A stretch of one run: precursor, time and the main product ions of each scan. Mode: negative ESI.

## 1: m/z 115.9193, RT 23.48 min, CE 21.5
m/z | Abundance
115.9193 | 100
99.9243 | 11

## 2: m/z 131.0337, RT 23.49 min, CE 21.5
m/z | Abundance
113.9249 | 100
87.0437 | 46
99.9242 | 39
85.0641 | 19
131.0338 | 18
98.9378 | 12
51.9273 | 9

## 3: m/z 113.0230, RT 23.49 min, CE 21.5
m/z | Abundance
68.9942 | 100
59.0488 | 1

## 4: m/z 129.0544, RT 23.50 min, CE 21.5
m/z | Abundance
71.1272 | 100
71.1308 | 46
99.9243 | 43
85.0278 | 34
99.8905 | 25

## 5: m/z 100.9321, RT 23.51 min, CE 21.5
m/z | Abundance
100.9321 | 100
52.8996 | 1

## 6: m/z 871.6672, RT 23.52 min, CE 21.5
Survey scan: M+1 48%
m/z | Abundance
70.8203 | 100
73.8267 | 22
216.6259 | 17
137.0586 | 16
118.2463 | 16
71.8201 | 15

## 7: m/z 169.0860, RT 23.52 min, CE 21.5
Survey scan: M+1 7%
m/z | Abundance
125.0958 | 100
169.0864 | 42
71.0487 | 16
125.0587 | 8
63.0453 | 5

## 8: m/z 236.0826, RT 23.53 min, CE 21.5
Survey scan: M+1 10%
m/z | Abundance
178.0397 | 100
176.0245 | 60
91.9299 | 24
236.0797 | 22
103.9188 | 20
204.0507 | 13

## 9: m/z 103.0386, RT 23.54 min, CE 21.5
m/z | Abundance
57.0331 | 100
103.0388 | 27
59.0488 | 23
100.9245 | 20
89.1125 | 12

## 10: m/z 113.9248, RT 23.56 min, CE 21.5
m/z | Abundance
68.9942 | 100
113.9249 | 93
69.9976 | 88
97.9300 | 8
59.0486 | 4
67.0915 | 2

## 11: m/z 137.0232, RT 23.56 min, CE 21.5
m/z | Abundance
137.0231 | 100
93.0329 | 85
93.0441 | 55
108.0200 | 21

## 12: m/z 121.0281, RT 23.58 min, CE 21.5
m/z | Abundance
121.0282 | 100
71.1257 | 9
71.1296 | 8
74.4574 | 3
67.3125 | 3
53.4223 | 3
74.6628 | 3
55.8503 | 3
81.1341 | 3
111.7245 | 3
67.4399 | 3

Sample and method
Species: Solanum lycopersicum
Mass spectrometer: Thermo Q Exactive Plus Orbitrap
Run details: method: C30 reversed phase, negative mode; material: roots; strain: Moneymaker; treatment: control (no waterlogging); extract: isopropanol/chloroform/methanol lipid extraction
Project: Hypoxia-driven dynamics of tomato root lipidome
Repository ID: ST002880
